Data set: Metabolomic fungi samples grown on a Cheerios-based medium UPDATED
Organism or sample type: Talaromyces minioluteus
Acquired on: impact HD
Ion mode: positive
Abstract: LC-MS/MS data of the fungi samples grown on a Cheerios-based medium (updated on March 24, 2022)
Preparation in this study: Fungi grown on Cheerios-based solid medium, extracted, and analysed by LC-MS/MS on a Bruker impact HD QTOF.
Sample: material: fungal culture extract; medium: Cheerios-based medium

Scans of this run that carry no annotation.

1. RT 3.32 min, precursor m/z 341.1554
strong (>30%): 111.043
medium (5-30%): 83.049 93.033 137.054 149.095 209.077
weak (<5%): 97.066 137.095 139.075 165.087

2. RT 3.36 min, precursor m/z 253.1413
strong (>30%): 167.085
medium (5-30%): 81.070 123.080 123.113 129.066 137.095 152.060 165.068 166.076 175.112 179.102 195.099 253.141
weak (<5%): 99.046 109.064 111.078 121.100

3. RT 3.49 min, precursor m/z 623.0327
strong (>30%): 540.005 623.033
medium (5-30%): 209.081 287.947 289.943 295.151 323.146 331.951 351.961 393.970 413.972 415.970 455.986 475.997 477.989 479.004 541.007 558.017

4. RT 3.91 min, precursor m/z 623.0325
strong (>30%): 540.005 623.033
medium (5-30%): 197.078 223.091 331.958 393.973 394.972 413.980 415.975 455.986 475.990 477.992 541.005 558.017
weak (<5%): 289.942 329.952 351.962 373.961

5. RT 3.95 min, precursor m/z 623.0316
strong (>30%): 477.991 540.005 623.033
medium (5-30%): 123.040 137.057 209.078 267.121 287.950 309.130 331.953 393.970 413.974 415.968 455.987 457.977 475.998 541.008 558.019

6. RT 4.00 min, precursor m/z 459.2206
strong (>30%): 385.201 386.206
medium (5-30%): 109.065 121.063 123.041 123.080 137.058 181.081 183.064 185.107 198.117 209.079 255.118 267.174 269.137 329.155 381.194 457.270

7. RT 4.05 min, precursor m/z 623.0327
strong (>30%): 540.005 623.033
medium (5-30%): 245.938 289.942 331.956 351.962 393.971 395.967 413.974 415.971 455.987 475.994 477.988 541.011 558.018
weak (<5%): 290.924 352.948 478.984

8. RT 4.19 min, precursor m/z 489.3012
strong (>30%): 113.059 148.040 213.102 267.174 471.296
medium (5-30%): 95.048 106.026 109.063 143.083 197.080 202.050 268.176 297.220 339.198 351.233 369.203 409.268 413.245

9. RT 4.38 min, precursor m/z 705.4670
strong (>30%): 140.070 211.144 225.124 239.138 324.193 338.207 434.350 689.505
medium (5-30%): 72.080 296.198 310.216 325.197 385.182 435.350 519.406 551.322 604.453 690.509

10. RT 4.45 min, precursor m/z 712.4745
strong (>30%): 140.070 211.144 239.138 338.207 434.348 689.507
medium (5-30%): 240.142 310.213 339.210 398.241 435.351 466.265 519.402 551.317 604.454 636.371 637.372 690.509

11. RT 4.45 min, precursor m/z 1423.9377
strong (>30%): 1423.937
weak (<5%): 140.070 318.299 529.258

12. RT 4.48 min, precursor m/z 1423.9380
strong (>30%): 1423.936
weak (<5%): 197.080 283.112 453.201 460.434 1421.914

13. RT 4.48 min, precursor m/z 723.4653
strong (>30%): 723.463
medium (5-30%): 123.041 239.136 338.209
weak (<5%): 97.066 123.079 137.058 140.071 211.089 211.145 223.096 255.124 307.163 323.145 341.163 379.185 591.293 721.359

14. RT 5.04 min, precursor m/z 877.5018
strong (>30%): 199.107 346.176 445.244 539.317 638.387
medium (5-30%): 120.079 130.086 183.111 312.196 318.182 347.176 360.194 397.245 446.248 540.325 601.333 639.389 841.487

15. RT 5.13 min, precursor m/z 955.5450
strong (>30%): 300.193 346.175 360.192 445.245 446.247 482.295 542.297 624.372 841.484
medium (5-30%): 199.109 301.192 318.181 361.194 397.245 539.319 543.301 756.426 842.485

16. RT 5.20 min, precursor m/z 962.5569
strong (>30%): 300.192 346.176 360.193 445.245 542.298 638.387 841.483
medium (5-30%): 199.107 334.175 347.180 397.245 446.249 482.298 539.322 543.300 639.390 756.427 842.487

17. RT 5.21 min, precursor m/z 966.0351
strong (>30%): 300.192 346.177 360.191 445.244 542.298
medium (5-30%): 199.107 225.158 334.179 347.178 397.246 446.246 468.280 539.318 543.300 638.386 639.389 841.487 842.484

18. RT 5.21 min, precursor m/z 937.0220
strong (>30%): 263.138 346.176 445.244 624.371
medium (5-30%): 199.107 264.145 318.184 347.178 360.193 397.245 446.247 468.284 539.320 542.293 625.375 756.428 841.483 912.522

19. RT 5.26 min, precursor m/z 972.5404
strong (>30%): 334.176 346.177 360.192 445.245 542.298 624.372
medium (5-30%): 199.108 335.180 361.196 397.246 446.248 457.244 516.282 539.319 543.301 756.427 841.484 842.486

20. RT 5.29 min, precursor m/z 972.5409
strong (>30%): 334.176 346.176 360.192 445.245 542.298 624.372
medium (5-30%): 199.108 335.179 361.196 397.245 446.247 457.246 516.281 539.320 543.302 625.376 756.428 841.483

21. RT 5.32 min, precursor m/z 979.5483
strong (>30%): 334.176 346.176 360.192 445.245 542.297 638.387
medium (5-30%): 199.107 318.181 335.179 347.179 397.245 446.248 516.282 539.319 543.301 639.390 756.430 841.482

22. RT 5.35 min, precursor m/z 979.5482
strong (>30%): 334.176 346.176 360.193 445.246 542.298 638.389
medium (5-30%): 199.106 231.149 318.181 335.179 361.194 397.243 446.247 516.284 539.319 639.388 756.431 841.480

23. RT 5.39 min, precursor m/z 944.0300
strong (>30%): 277.155 346.176 445.245
medium (5-30%): 199.107 278.158 318.181 347.180 360.191 397.244 446.248 459.260 539.319 542.297 624.372 625.376 756.426 841.481 912.520

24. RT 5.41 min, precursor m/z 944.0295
strong (>30%): 277.155 346.176 445.245 624.372
medium (5-30%): 199.107 278.157 318.181 360.192 397.245 446.247 457.246 459.261 539.319 542.298 625.375 756.429 841.483 842.485

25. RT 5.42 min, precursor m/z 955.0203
strong (>30%): 277.154 346.177 445.244 840.429 841.431
medium (5-30%): 123.041 199.106 278.156 318.181 347.176 360.190 446.245 447.248 459.261 481.243 542.298 624.368 842.429

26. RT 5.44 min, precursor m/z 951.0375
strong (>30%): 277.155 346.176 445.245 638.387
medium (5-30%): 199.108 278.158 318.181 347.180 360.192 397.245 446.248 459.261 539.320 542.299 601.335 639.390 756.429 841.481

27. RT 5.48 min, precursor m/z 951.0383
strong (>30%): 277.155 346.176 445.245 638.388
medium (5-30%): 199.106 278.158 294.182 318.180 347.178 360.193 397.244 446.248 539.320 542.300 639.392 756.433 841.486 842.487

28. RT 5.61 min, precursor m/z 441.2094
strong (>30%): 123.040 179.106 181.120 197.076 255.120 439.235
medium (5-30%): 95.088 101.058 109.064 109.101 121.064 123.079 137.055 137.095 181.080 193.081 195.098 237.110

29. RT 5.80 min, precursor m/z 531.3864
strong (>30%): 531.386
medium (5-30%): 123.040
weak (<5%): 123.078 124.046 125.060 137.056 139.075 153.053 163.076 177.085 181.083 193.080 195.093 197.075 253.141 255.127 271.115 329.156

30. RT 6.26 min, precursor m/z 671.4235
strong (>30%): 360.215 407.240 671.424
medium (5-30%): 123.041 361.218 408.244
weak (<5%): 137.056 151.072 181.083 195.099 197.077 237.108 255.118 329.156 367.172 409.244 615.357 669.406

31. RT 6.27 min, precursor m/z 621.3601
strong (>30%): 621.361
medium (5-30%): 519.294 521.310 540.006
weak (<5%): 123.042 137.057 195.097 197.080 253.105 329.160 351.180 475.999 477.993 522.313 558.010 565.301 618.369 619.437

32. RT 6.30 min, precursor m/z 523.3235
strong (>30%): 521.309 523.325
medium (5-30%): 181.082 237.109 267.121 467.260
weak (<5%): 109.098 123.042 179.067 195.097 209.078 235.128 253.103 279.123 293.136 295.113 295.155 465.247

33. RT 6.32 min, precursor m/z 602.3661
strong (>30%): 602.366
medium (5-30%): 546.305
weak (<5%): 123.041 137.056 181.082 195.099 197.076 207.100 255.118 329.159 341.157 428.242 472.227 490.241 502.320 528.292 547.304 548.317

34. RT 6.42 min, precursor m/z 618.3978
strong (>30%): 616.385 618.394
medium (5-30%): 123.041 137.057 181.085 193.087 195.099 197.081 209.080 255.120 279.152 311.147 329.158 477.991 540.004 558.016 562.332 615.461

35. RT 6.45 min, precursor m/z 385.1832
strong (>30%): 121.062 123.041 183.062 255.120
medium (5-30%): 121.101 123.080 125.018 137.055 138.064 139.074 169.048 179.069 179.105 181.086 197.081 209.077 237.109 385.179

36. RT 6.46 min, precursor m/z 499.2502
strong (>30%): 121.061 123.041 137.055 181.084 193.081 197.078 209.078 223.093 235.129 237.108 253.108 255.119 267.119 295.152 497.273
medium (5-30%): 138.065 221.111 251.125

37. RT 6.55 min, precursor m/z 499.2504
strong (>30%): 123.041 137.056 165.051 181.082 183.061 193.084 195.101 209.078 237.107 497.276
medium (5-30%): 121.061 179.105 205.084 223.095 239.126 251.128 255.117 295.155

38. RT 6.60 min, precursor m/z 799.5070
strong (>30%): 407.241 488.298 799.507
medium (5-30%): 123.040 408.245 489.303 663.406
weak (<5%): 137.057 151.070 179.104 197.076 237.111 255.118 266.148 279.158 365.198 381.188 664.408

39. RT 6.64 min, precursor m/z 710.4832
strong (>30%): 284.128 286.144 302.138 330.134 348.143 358.128 376.139 386.197 394.150
medium (5-30%): 260.128 304.155 312.122 314.138 331.136 332.149 358.201 374.125 404.206

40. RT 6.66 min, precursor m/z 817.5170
strong (>30%): 817.517
weak (<5%): 123.039 137.057 165.050 181.082 195.099 197.076 209.077 223.094 237.111 253.104 255.118 267.118 311.141 443.222 645.401 761.457 814.528

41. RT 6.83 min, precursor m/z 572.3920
strong (>30%): 123.041 137.057 181.081 197.079 209.076 237.108 255.121 329.159 572.392
medium (5-30%): 195.097 223.096 235.129 253.102 266.136 311.147 313.159 400.248 460.266

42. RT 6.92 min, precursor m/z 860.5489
strong (>30%): 860.549
medium (5-30%): 858.531
weak (<5%): 123.041 137.057 179.066 195.099 197.079 209.078 211.093 237.113 251.126 255.118 271.114 341.155 427.197 804.481 805.480

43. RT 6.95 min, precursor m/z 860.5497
strong (>30%): 860.550
medium (5-30%): 858.535
weak (<5%): 804.489 805.491

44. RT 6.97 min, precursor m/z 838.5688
strong (>30%): 123.041 338.140 384.143 402.155 458.217 514.283
medium (5-30%): 137.056 197.079 328.155 356.150 374.160 403.161 412.209 430.223 440.209 448.162 459.220 486.287

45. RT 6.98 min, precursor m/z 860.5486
strong (>30%): 858.533 860.548
weak (<5%): 123.040

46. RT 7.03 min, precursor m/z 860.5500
strong (>30%): 860.548
medium (5-30%): 123.040 137.056 181.083 195.099 197.077 209.080 237.108 239.087 253.106 255.121 279.156 295.147 311.147 858.530
weak (<5%): 211.097 223.096 283.117

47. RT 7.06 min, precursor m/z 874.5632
strong (>30%): 872.550 874.564

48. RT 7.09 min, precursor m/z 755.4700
strong (>30%): 755.469
weak (<5%): 123.041 137.057 179.067 181.084 184.072 193.084 195.098 197.078 209.078 253.107 255.118 295.151 397.188 409.188 699.406 700.414 753.453

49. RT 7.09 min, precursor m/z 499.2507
strong (>30%): 123.040 137.057 179.065 181.083 195.097 197.080 209.076 223.093 237.109 255.118 267.120 295.154 497.271 499.253
medium (5-30%): 177.088 183.063 193.084 251.090

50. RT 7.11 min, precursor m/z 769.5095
strong (>30%): 287.091 315.087 333.097 351.108 371.151 379.102 389.162 445.223
medium (5-30%): 123.042 269.080 289.106 305.103 334.100 343.153 361.090 361.167 435.167 767.469

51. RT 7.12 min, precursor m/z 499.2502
strong (>30%): 121.062 123.042 137.057 179.104 181.084 183.062 195.099 197.078 209.079 223.092 235.129 237.109 253.105 255.119 295.149
medium (5-30%): 138.062 283.115 367.171

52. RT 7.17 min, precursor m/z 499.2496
strong (>30%): 123.040 181.082 193.084 195.100 237.110 255.119 309.166
medium (5-30%): 121.062 137.056 179.066 197.079 209.078 223.093 251.124 253.104 253.139 267.121 295.148

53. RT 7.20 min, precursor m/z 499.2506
strong (>30%): 123.041 137.057 179.067 179.105 181.049 181.083 193.085 195.099 197.076 209.078 223.093 235.130 237.109 251.126 253.105 255.119 295.153 497.240

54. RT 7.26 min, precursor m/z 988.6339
strong (>30%): 988.633
medium (5-30%): 986.618
weak (<5%): 123.039 137.058 179.066 197.078 237.111 251.120 269.133 297.131 311.147 513.236 932.562 933.570

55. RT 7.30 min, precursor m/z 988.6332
strong (>30%): 986.620 988.633
weak (<5%): 123.041 177.090 211.095

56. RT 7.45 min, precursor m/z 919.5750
strong (>30%): 919.575
weak (<5%): 123.040 137.058 181.084 195.103 197.079 237.109 253.107 255.121 863.514 864.516

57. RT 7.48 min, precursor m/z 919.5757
strong (>30%): 919.575
weak (<5%): 123.040 137.056 237.109 255.122 407.245 471.215 863.515 864.521 916.604

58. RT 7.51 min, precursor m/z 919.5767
strong (>30%): 919.576
weak (<5%): 123.040 181.082 195.098 197.081 209.076 211.094 255.119 271.113 279.158 311.150 443.224 499.250 515.252 863.514 864.523 916.621 917.616

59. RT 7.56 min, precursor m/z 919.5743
strong (>30%): 919.577
medium (5-30%): 121.062 137.055 181.084 195.097 197.080 237.109 255.120 471.224 916.612
weak (<5%): 123.041 193.085 211.097 223.093 251.127 253.105 327.136 917.613

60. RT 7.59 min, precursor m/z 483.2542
strong (>30%): 123.041 137.057 179.067 179.104 181.083 183.061 193.085 195.096 209.076 221.118 223.095 235.130 237.109 293.136 295.152 325.162 351.177 483.256

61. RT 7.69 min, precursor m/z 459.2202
strong (>30%): 255.118 457.351
medium (5-30%): 122.096 123.042 137.057 138.062 165.049 179.070 181.081 183.061 193.081 195.095 197.079 237.112 251.125 267.124 269.139 329.156

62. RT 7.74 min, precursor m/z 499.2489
strong (>30%): 121.063 123.041 137.055 179.103 181.082 195.096 197.077 223.093 237.110 253.106 255.118 309.167 499.251
medium (5-30%): 209.077 238.113 251.127 267.119 497.265

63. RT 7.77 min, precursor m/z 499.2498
strong (>30%): 123.041 137.056 181.083 193.083 195.099 197.077 223.092 237.110 255.122 295.152
medium (5-30%): 179.067 183.061 209.078 267.120 311.146 369.190 497.269 499.248

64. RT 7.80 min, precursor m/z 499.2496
strong (>30%): 123.041 137.056 179.067 179.106 181.084 193.081 237.108
medium (5-30%): 165.051 183.063 195.098 197.077 223.093 251.089 253.102 255.123 293.130 295.151 309.166

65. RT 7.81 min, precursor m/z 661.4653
strong (>30%): 658.502 659.508 661.467
medium (5-30%): 123.041 137.057 181.083 195.098 197.077 225.074 237.109 251.126 255.119 329.157 343.171 489.317 549.342 601.440 658.584

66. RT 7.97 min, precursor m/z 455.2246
strong (>30%): 123.041 124.047 137.057 179.067 181.083 193.083 197.078 209.078 237.110 251.124 253.144 265.105 267.122 295.154 323.146 455.230
medium (5-30%): 253.104 325.166

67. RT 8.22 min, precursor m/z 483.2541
strong (>30%): 121.060 122.096 123.041 137.057 179.066 181.083 183.061 193.084 195.096 209.076 223.093 237.110 255.118 351.177 353.195 481.240 483.256
medium (5-30%): 251.124

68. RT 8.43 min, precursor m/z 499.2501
strong (>30%): 123.041 137.057 179.065 179.105 181.082 183.063 193.083 195.097 197.078 237.107 255.117
medium (5-30%): 165.052 209.078 235.130 267.119 295.150 497.240 499.255

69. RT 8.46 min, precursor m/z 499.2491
strong (>30%): 123.042 137.056 179.068 181.084 195.098 197.078 223.094 235.128 237.108 253.106 253.140 255.121 295.152 309.164
medium (5-30%): 121.062 193.082 309.135 497.267

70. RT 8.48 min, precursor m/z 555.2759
strong (>30%): 123.041 137.057 181.082 193.084 237.107 253.104 295.149 311.148 313.163 553.480
medium (5-30%): 164.079 195.102 209.077 221.114 223.094 251.122 267.117 295.111

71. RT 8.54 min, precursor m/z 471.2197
strong (>30%): 123.040 181.083 195.097 197.076 209.079 223.096 251.125 255.120 267.120 281.137
medium (5-30%): 121.062 179.104 211.094 221.115 237.107 253.144 325.160 339.140

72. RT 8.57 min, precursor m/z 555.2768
strong (>30%): 123.041 137.056 179.067 181.083 195.099 197.077 235.130 237.109 255.116 295.146
medium (5-30%): 121.062 193.082 209.079 211.096 253.104 267.116 311.151 553.473

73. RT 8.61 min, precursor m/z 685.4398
strong (>30%): 685.440

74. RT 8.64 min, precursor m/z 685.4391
strong (>30%): 685.439
